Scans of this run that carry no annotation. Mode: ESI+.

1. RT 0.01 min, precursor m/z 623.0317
idx	Mass	relative abundance
1	125.991	6
2	269.937	4
3	287.949	5
4	289.943	7
5	290.930	6
6	291.942	6
7	309.948	3
8	311.947	4
9	329.953	5
10	331.952	13
11	333.949	5
12	349.965	4
13	351.959	9
14	352.945	4
15	353.956	6
16	373.963	4
17	391.970	5
18	393.970	23
19	395.962	5
20	413.977	17
21	415.970	15
22	416.956	4
23	455.986	22
24	457.985	7
25	475.993	23
26	477.989	45
27	478.985	4
28	540.006	100
29	541.010	14
30	558.018	35
31	559.013	4
32	623.031	94

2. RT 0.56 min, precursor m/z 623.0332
idx	Mass	relative abundance
1	204.973	4
2	269.940	4
3	287.948	4
4	289.941	7
5	291.944	6
6	292.918	4
7	311.948	4
8	331.951	11
9	333.949	5
10	351.958	7
11	353.957	5
12	373.964	5
13	391.972	4
14	393.970	20
15	413.979	15
16	415.972	12
17	455.988	20
18	457.987	8
19	475.995	22
20	477.989	43
21	478.989	6
22	540.007	95
23	541.008	16
24	558.016	34
25	559.021	4
26	623.032	100

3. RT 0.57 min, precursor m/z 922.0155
idx	Mass	relative abundance
1	104.089	1
2	187.979	1
3	188.051	2
4	271.127	1
5	280.107	1
6	301.139	2
7	302.139	1
8	320.076	2
9	565.967	2
10	643.978	1
11	677.984	2
12	789.923	2
13	789.970	1
14	922.016	100

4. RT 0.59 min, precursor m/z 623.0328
idx	Mass	relative abundance
1	125.991	4
2	204.973	4
3	269.932	5
4	287.946	5
5	289.942	6
6	290.929	4
7	291.937	3
8	311.948	4
9	331.952	13
10	351.960	9
11	353.955	5
12	373.965	4
13	391.970	4
14	393.973	25
15	395.961	5
16	413.976	12
17	415.970	14
18	455.989	21
19	457.982	7
20	475.993	20
21	477.990	39
22	478.984	4
23	540.006	100
24	541.006	10
25	558.017	32
26	559.021	6
27	623.032	96

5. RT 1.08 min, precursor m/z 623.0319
idx	Mass	relative abundance
1	125.992	6
2	269.932	4
3	287.943	5
4	289.945	9
5	290.927	4
6	291.937	5
7	329.959	4
8	331.952	11
9	333.950	6
10	351.960	9
11	353.955	5
12	373.963	4
13	393.969	24
14	395.965	4
15	411.984	4
16	413.974	15
17	415.971	17
18	416.962	4
19	455.989	21
20	457.981	7
21	475.993	24
22	477.987	36
23	478.983	5
24	540.006	100
25	541.006	13
26	558.017	35
27	559.026	4
28	623.032	92

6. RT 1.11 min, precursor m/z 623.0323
idx	Mass	relative abundance
1	125.992	4
2	245.938	4
3	269.937	5
4	289.944	7
5	290.926	4
6	291.937	5
7	292.923	4
8	331.951	12
9	333.943	4
10	351.957	10
11	352.945	4
12	353.954	6
13	354.940	3
14	373.960	5
15	393.969	25
16	395.969	4
17	413.977	15
18	415.970	13
19	416.960	3
20	455.985	20
21	457.980	8
22	475.993	19
23	477.990	41
24	478.986	5
25	540.006	100
26	541.012	13
27	558.016	35
28	623.032	90

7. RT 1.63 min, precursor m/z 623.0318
idx	Mass	relative abundance
1	125.991	4
2	204.974	3
3	247.933	3
4	269.940	4
5	274.935	3
6	287.948	4
7	289.945	8
8	290.926	5
9	291.936	5
10	292.922	3
11	309.948	3
12	311.945	4
13	329.959	4
14	331.955	13
15	333.950	5
16	351.959	12
17	352.944	4
18	353.957	5
19	373.964	5
20	393.967	23
21	395.964	5
22	413.976	15
23	415.973	13
24	455.987	21
25	457.983	6
26	475.993	21
27	477.990	39
28	478.991	5
29	540.006	100
30	541.012	12
31	558.016	33
32	559.021	5
33	623.032	85

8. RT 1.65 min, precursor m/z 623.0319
idx	Mass	relative abundance
1	125.992	5
2	245.936	4
3	269.936	5
4	274.932	3
5	287.945	5
6	289.943	10
7	290.927	5
8	291.942	4
9	311.948	3
10	329.956	4
11	331.953	14
12	333.951	3
13	351.959	8
14	353.949	4
15	373.962	4
16	393.968	23
17	395.970	5
18	413.976	16
19	415.970	14
20	416.958	3
21	455.986	19
22	457.983	7
23	475.995	22
24	477.989	41
25	478.980	6
26	540.006	100
27	541.007	13
28	558.017	31
29	559.029	4
30	623.031	84

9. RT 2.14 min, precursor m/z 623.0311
idx	Mass	relative abundance
1	245.939	4
2	269.934	4
3	274.931	3
4	287.945	4
5	289.945	8
6	290.925	4
7	291.941	4
8	309.949	3
9	311.943	4
10	329.957	4
11	331.953	15
12	333.948	4
13	351.957	9
14	353.953	5
15	354.943	3
16	373.960	5
17	391.972	4
18	393.968	24
19	395.963	6
20	413.977	15
21	415.974	15
22	455.985	20
23	457.982	7
24	475.993	22
25	477.990	38
26	478.988	4
27	540.007	100
28	541.005	14
29	558.016	34
30	559.022	4
31	623.033	87

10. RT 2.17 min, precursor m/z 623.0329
idx	Mass	relative abundance
1	125.991	5
2	269.937	4
3	287.948	4
4	289.942	8
5	290.925	3
6	291.937	3
7	329.955	3
8	331.953	12
9	333.945	4
10	351.959	8
11	352.942	3
12	353.957	4
13	373.966	5
14	393.967	21
15	395.967	4
16	413.976	15
17	415.971	12
18	416.959	4
19	455.986	18
20	457.983	6
21	475.992	24
22	476.996	3
23	477.989	38
24	478.983	5
25	540.005	100
26	541.009	11
27	558.018	33
28	559.023	4
29	623.032	87

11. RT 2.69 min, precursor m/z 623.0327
idx	Mass	relative abundance
1	125.992	4
2	245.935	4
3	269.938	4
4	287.945	6
5	289.943	9
6	290.926	5
7	291.936	4
8	329.961	5
9	331.953	14
10	333.947	4
11	351.960	9
12	352.942	4
13	353.949	5
14	354.938	3
15	373.962	4
16	391.975	5
17	393.968	23
18	395.967	4
19	411.979	4
20	413.974	14
21	415.969	14
22	455.987	22
23	457.979	7
24	475.991	24
25	477.988	45
26	478.993	6
27	540.006	100
28	541.007	13
29	558.018	36
30	559.018	5
31	623.033	83

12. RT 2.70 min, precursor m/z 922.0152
idx	Mass	relative abundance
1	226.032	1
2	301.011	1
3	301.073	18
4	301.140	2
5	302.067	2
6	303.081	1
7	412.471	1
8	430.472	1
9	621.906	1
10	677.970	2
11	702.411	1
12	766.608	1
13	772.492	1
14	789.991	3
15	922.014	100

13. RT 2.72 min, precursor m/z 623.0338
idx	Mass	relative abundance
1	125.992	4
2	245.935	3
3	269.936	5
4	274.929	4
5	287.947	5
6	289.943	8
7	290.925	4
8	291.938	4
9	311.947	3
10	329.955	4
11	331.954	10
12	333.947	5
13	351.959	9
14	353.954	8
15	373.959	4
16	393.970	26
17	395.969	4
18	413.977	17
19	415.972	14
20	416.952	3
21	455.990	19
22	457.983	8
23	475.994	24
24	477.988	42
25	478.991	4
26	540.005	100
27	541.007	13
28	558.016	35
29	559.017	3
30	623.031	96

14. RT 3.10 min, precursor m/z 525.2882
idx	Mass	relative abundance
1	96.971	2
2	104.102	3
3	141.064	2
4	151.075	2
5	167.038	3
6	181.049	2
7	183.163	2
8	184.074	11
9	196.089	2
10	197.136	2
11	245.143	2
12	301.133	2
13	305.201	2
14	338.896	2
15	349.219	3
16	370.669	2
17	382.283	2
18	395.083	2
19	500.222	2
20	505.132	2
21	523.235	2
22	525.288	100

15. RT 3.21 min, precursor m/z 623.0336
idx	Mass	relative abundance
1	125.992	5
2	204.972	4
3	269.936	4
4	274.932	4
5	287.946	6
6	289.944	7
7	290.931	4
8	291.936	4
9	311.943	3
10	329.961	4
11	331.953	11
12	351.956	9
13	353.955	5
14	373.966	5
15	391.975	4
16	393.970	26
17	395.966	5
18	413.977	15
19	415.971	15
20	455.986	21
21	457.981	7
22	475.993	24
23	477.988	40
24	478.988	6
25	540.007	100
26	541.009	13
27	558.014	34
28	559.017	5
29	623.033	87

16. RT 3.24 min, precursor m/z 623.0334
idx	Mass	relative abundance
1	125.992	5
2	204.977	3
3	247.929	3
4	269.939	5
5	287.946	4
6	289.943	8
7	290.927	6
8	291.940	4
9	309.947	4
10	331.953	12
11	333.949	6
12	351.962	9
13	352.945	4
14	353.954	5
15	373.960	6
16	391.980	4
17	393.969	23
18	395.970	5
19	411.979	3
20	413.978	14
21	415.974	14
22	455.987	22
23	457.975	6
24	475.995	25
25	477.989	41
26	478.991	4
27	540.006	100
28	541.008	10
29	558.014	34
30	559.020	5
31	623.032	86

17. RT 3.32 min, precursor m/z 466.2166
idx	Mass	relative abundance
1	104.090	6
2	104.110	14
3	125.005	11
4	135.115	4
5	163.112	5
6	184.070	100
7	185.048	4
8	200.073	4
9	203.149	5
10	220.101	4
11	223.123	4
12	227.126	7
13	251.100	4
14	271.088	7
15	287.109	4
16	288.960	4
17	305.121	4
18	334.030	4
19	342.092	4
20	349.179	4
21	356.111	4
22	370.031	4
23	384.183	4
24	390.077	4
25	407.213	4
26	412.276	4
27	413.103	4
28	448.199	6
29	466.211	10

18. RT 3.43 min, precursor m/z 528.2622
idx	Mass	relative abundance
1	126.021	100
2	131.089	13
3	137.062	19
4	159.115	16
5	161.137	17
6	173.096	13
7	184.073	33
8	185.131	13
9	189.092	21
10	195.116	13
11	197.129	24
12	199.116	13
13	199.142	17
14	208.057	14
15	209.129	24
16	211.148	15
17	213.128	13
18	223.149	14
19	227.143	21
20	239.137	35
21	265.159	21
22	271.169	14
23	287.198	47
24	288.199	19
25	289.197	13
26	313.199	18
27	321.224	29
28	325.179	14
29	331.211	29
30	333.200	25
31	349.209	64
32	350.221	16
33	367.227	75
34	385.231	19
35	474.236	16
36	492.230	25

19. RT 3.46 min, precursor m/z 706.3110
idx	Mass	relative abundance
1	104.104	8
2	126.018	14
3	161.134	9
4	184.077	13
5	187.151	11
6	195.117	8
7	197.132	15
8	215.117	9
9	215.144	9
10	223.150	15
11	229.154	13
12	305.188	9
13	305.221	31
14	307.240	10
15	323.236	100
16	324.235	20
17	325.247	30
18	333.216	29
19	341.244	48
20	342.254	11
21	343.258	12
22	344.249	7
23	351.218	25
24	351.233	25
25	352.237	15
26	369.209	9
27	369.244	30
28	387.240	13
29	476.233	16
30	494.189	19
31	494.257	66
32	495.255	30
33	512.270	54
34	513.271	14
35	530.274	14
36	531.271	10

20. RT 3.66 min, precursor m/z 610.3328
idx	Mass	relative abundance
1	104.106	11
2	124.994	3
3	177.132	3
4	184.072	100
5	185.076	11
6	216.096	4
7	461.267	3
8	550.216	3
9	567.220	4
10	568.158	4
11	568.221	12
12	586.136	5
13	586.239	23
14	587.215	9
15	587.254	5
16	588.207	5
17	588.239	7
18	604.252	3

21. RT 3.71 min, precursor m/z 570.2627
idx	Mass	relative abundance
1	104.108	14
2	126.018	5
3	127.112	4
4	147.980	5
5	148.005	26
6	183.116	6
7	184.072	100
8	209.132	5
9	253.117	5
10	269.188	5
11	351.199	6
12	351.236	4
13	373.203	5
14	391.236	5
15	407.233	9
16	409.225	6
17	425.221	18
18	426.230	8
19	427.201	5
20	427.248	6
21	443.229	28
22	444.222	6
23	444.252	9
24	445.249	5
25	476.205	5
26	502.108	5
27	511.243	5
28	516.250	7
29	532.218	8
30	534.255	5
31	535.249	8
32	550.222	8
33	552.265	12
34	553.245	6
35	568.226	47
36	568.318	6

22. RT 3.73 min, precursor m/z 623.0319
idx	Mass	relative abundance
1	125.991	4
2	184.071	6
3	269.936	6
4	289.942	8
5	290.925	4
6	291.940	5
7	309.954	4
8	311.945	4
9	329.960	4
10	331.955	14
11	333.948	4
12	351.961	9
13	352.943	4
14	353.954	6
15	371.967	4
16	373.965	4
17	393.969	26
18	413.977	15
19	415.969	16
20	455.986	20
21	457.985	7
22	475.995	24
23	477.989	41
24	478.989	6
25	540.006	98
26	541.007	13
27	558.016	34
28	559.009	5
29	623.031	100

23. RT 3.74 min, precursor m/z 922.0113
idx	Mass	relative abundance
1	104.111	3
2	184.069	1
3	196.063	1
4	196.103	1
5	211.127	1
6	463.289	1
7	478.253	2
8	536.197	1
9	536.277	1
10	551.239	1
11	566.234	2
12	570.216	2
13	584.258	1
14	585.225	1
15	598.233	1
16	677.977	2
17	789.938	2
18	789.997	6
19	825.658	1
20	860.962	1
21	922.012	100

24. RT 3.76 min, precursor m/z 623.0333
idx	Mass	relative abundance
1	125.991	3
2	184.074	4
3	204.974	4
4	269.935	5
5	274.927	4
6	287.947	5
7	289.941	7
8	290.925	5
9	291.939	4
10	292.921	4
11	309.946	3
12	311.946	4
13	329.954	4
14	331.951	11
15	333.951	4
16	349.961	4
17	351.960	9
18	353.957	5
19	373.963	4
20	393.968	26
21	395.969	4
22	411.985	4
23	413.978	17
24	415.973	15
25	455.988	23
26	457.977	5
27	475.994	22
28	477.988	38
29	478.987	5
30	540.006	100
31	541.007	11
32	558.018	31
33	559.023	4
34	623.032	90

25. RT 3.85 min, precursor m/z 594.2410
idx	Mass	relative abundance
1	104.107	24
2	126.023	28
3	133.104	7
4	137.092	8
5	149.100	7
6	157.107	9
7	175.112	8
8	184.042	7
9	184.073	100
10	199.149	9
11	208.065	14
12	215.147	7
13	225.165	20
14	227.145	8
15	229.161	35
16	231.173	12
17	243.173	23
18	318.230	7
19	335.233	56
20	336.238	14
21	353.248	71
22	354.250	12
23	368.188	10
24	409.251	9
25	460.249	23
26	478.266	38
27	479.269	20
28	532.208	7
29	533.244	29
30	534.242	14
31	550.161	16
32	550.209	27
33	551.212	25
34	552.201	11
35	568.215	7
36	570.215	7

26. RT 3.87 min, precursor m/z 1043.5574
idx	Mass	relative abundance
1	208.066	6
2	333.225	13
3	334.221	6
4	335.225	15
5	336.232	5
6	351.232	24
7	352.232	6
8	409.233	9
9	458.236	11
10	460.169	6
11	460.249	52
12	461.245	19
13	462.254	9
14	476.247	74
15	477.247	21
16	478.259	100
17	479.265	27
18	480.262	10
19	494.160	5
20	494.257	60
21	495.262	16
22	496.271	54
23	497.274	13
24	498.265	9
25	512.265	47
26	513.271	26
27	514.282	48
28	515.293	18
29	516.246	5
30	530.271	13
31	531.285	8
32	532.271	6
33	534.245	59
34	535.241	10
35	536.255	9
36	554.283	6

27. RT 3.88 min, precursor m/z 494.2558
idx	Mass	relative abundance
1	126.022	55
2	147.116	9
3	157.098	13
4	159.118	15
5	171.120	9
6	183.111	13
7	184.075	100
8	185.128	22
9	189.094	8
10	197.135	14
11	199.142	10
12	208.065	62
13	209.090	9
14	209.130	67
15	210.137	22
16	211.151	14
17	223.152	9
18	225.164	10
19	227.142	26
20	235.147	9
21	239.132	11
22	249.150	8
23	275.170	9
24	291.172	10
25	293.186	8
26	315.210	14
27	317.170	7
28	317.228	8
29	333.219	65
30	334.218	15
31	335.234	23
32	337.251	10
33	351.233	25
34	458.231	18
35	476.247	10
36	478.248	8

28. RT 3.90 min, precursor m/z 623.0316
idx	Mass	relative abundance
1	125.991	4
2	269.936	4
3	289.943	6
4	291.937	4
5	331.954	12
6	333.948	5
7	351.958	9
8	353.957	5
9	373.964	4
10	393.970	20
11	395.967	4
12	413.976	12
13	415.972	12
14	455.987	17
15	457.983	5
16	475.994	22
17	477.990	37
18	478.987	4
19	540.006	100
20	541.007	11
21	558.018	31
22	559.020	4
23	623.032	98

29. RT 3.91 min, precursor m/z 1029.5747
idx	Mass	relative abundance
1	335.235	12
2	336.239	4
3	353.247	6
4	460.250	24
5	461.255	7
6	478.261	48
7	479.264	15
8	480.263	4
9	496.272	100
10	497.275	30
11	498.275	10
12	514.281	53
13	515.285	16
14	516.284	5
15	1027.565	8

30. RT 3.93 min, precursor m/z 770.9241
idx	Mass	relative abundance
1	335.233	17
2	336.239	5
3	353.247	12
4	354.248	3
5	371.258	4
6	460.251	25
7	461.251	9
8	462.263	9
9	478.259	56
10	479.262	18
11	480.265	9
12	496.271	100
13	497.276	30
14	498.273	9
15	514.281	51
16	515.285	16
17	516.287	4

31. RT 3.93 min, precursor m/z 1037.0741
idx	Mass	relative abundance
1	460.251	4
2	462.264	6
3	478.260	34
4	479.263	7
5	480.277	7
6	496.272	60
7	497.277	17
8	498.278	7
9	499.281	3
10	514.282	100
11	515.286	28
12	516.281	10
13	532.296	15
14	533.302	4
15	536.262	20
16	537.266	5
17	1027.566	15
18	1028.574	9
19	1029.564	7

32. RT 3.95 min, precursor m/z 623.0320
idx	Mass	relative abundance
1	125.992	3
2	204.973	4
3	269.936	5
4	287.946	5
5	289.944	7
6	291.938	5
7	329.957	4
8	331.953	12
9	333.950	4
10	351.958	6
11	353.956	4
12	373.961	5
13	393.970	22
14	395.968	4
15	413.977	14
16	415.971	13
17	455.986	18
18	457.986	6
19	475.992	21
20	477.989	33
21	478.986	5
22	540.007	100
23	541.009	12
24	558.017	31
25	559.019	4
26	623.032	89

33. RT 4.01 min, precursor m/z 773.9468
idx	Mass	relative abundance
1	337.251	16
2	338.253	4
3	462.265	100
4	463.269	30
5	464.267	8
6	480.276	43
7	481.279	13
8	482.277	4
9	498.286	29
10	499.290	9
11	516.297	11
12	517.299	3

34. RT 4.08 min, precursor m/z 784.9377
idx	Mass	relative abundance
1	184.072	17
2	319.241	3
3	337.250	18
4	338.251	3
5	395.254	5
6	413.262	8
7	462.266	84
8	463.271	26
9	464.273	7
10	480.274	36
11	481.279	11
12	482.280	3
13	484.249	3
14	498.286	24
15	499.288	7
16	502.259	11
17	516.298	6
18	520.267	23
19	521.275	7
20	538.280	100
21	539.283	23
22	540.284	10

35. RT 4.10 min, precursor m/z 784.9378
idx	Mass	relative abundance
1	126.023	3
2	184.073	20
3	319.241	5
4	337.253	21
5	338.258	5
6	395.259	4
7	413.262	9
8	414.264	3
9	462.266	100
10	463.269	30
11	464.265	11
12	480.276	40
13	481.281	13
14	482.277	3
15	484.246	4
16	498.289	22
17	499.291	5
18	502.259	14
19	503.265	4
20	516.299	7
21	520.268	26
22	521.274	7
23	538.164	5
24	538.280	99
25	539.283	31
26	540.280	12

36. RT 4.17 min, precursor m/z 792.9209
idx	Mass	relative abundance
1	337.249	21
2	338.256	5
3	462.267	100
4	463.269	25
5	464.270	9
6	480.276	31
7	481.274	10
8	482.275	4
9	498.283	13
10	499.294	6
11	500.214	13
12	516.300	5
13	518.231	6
14	520.271	4
15	538.221	3
16	538.284	8
17	554.221	5
18	554.249	6

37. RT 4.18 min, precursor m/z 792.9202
idx	Mass	relative abundance
1	184.071	4
2	319.239	5
3	337.252	18
4	338.252	8
5	462.266	100
6	463.266	30
7	464.270	11
8	480.276	34
9	481.275	7
10	482.279	3
11	498.287	15
12	499.294	5
13	500.217	12
14	500.288	3
15	501.218	5
16	516.306	6
17	518.224	5
18	520.271	5
19	538.285	12
20	554.254	7

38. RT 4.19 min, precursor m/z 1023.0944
idx	Mass	relative abundance
1	337.247	4
2	338.257	3
3	462.165	4
4	462.266	89
5	463.194	3
6	463.271	24
7	464.262	8
8	480.276	94
9	481.277	26
10	482.276	11
11	498.286	100
12	499.291	30
13	500.282	6
14	516.300	58
15	517.304	20
16	518.295	8
17	519.315	4
18	995.584	3
19	1013.534	10
20	1013.588	17
21	1014.590	9
22	1015.590	5

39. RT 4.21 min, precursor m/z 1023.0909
idx	Mass	relative abundance
1	337.249	7
2	462.266	94
3	463.272	31
4	464.267	8
5	480.275	100
6	481.277	22
7	482.274	8
8	498.172	3
9	498.286	97
10	499.291	29
11	500.288	10
12	516.299	57
13	517.296	13
14	518.302	6
15	1013.584	17
16	1014.594	9
17	1015.603	6

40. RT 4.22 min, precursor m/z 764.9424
idx	Mass	relative abundance
1	126.022	3
2	184.070	15
3	319.238	4
4	337.250	19
5	338.257	4
6	462.267	100
7	463.267	31
8	464.267	9
9	480.276	41
10	481.283	13
11	482.275	4
12	498.287	22
13	499.280	8
14	516.299	8

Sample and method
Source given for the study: animalia
Mass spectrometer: maXis
Preparation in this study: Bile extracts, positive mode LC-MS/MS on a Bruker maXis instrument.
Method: positive mode LC-MS/MS, maXis
Material: bile
Project: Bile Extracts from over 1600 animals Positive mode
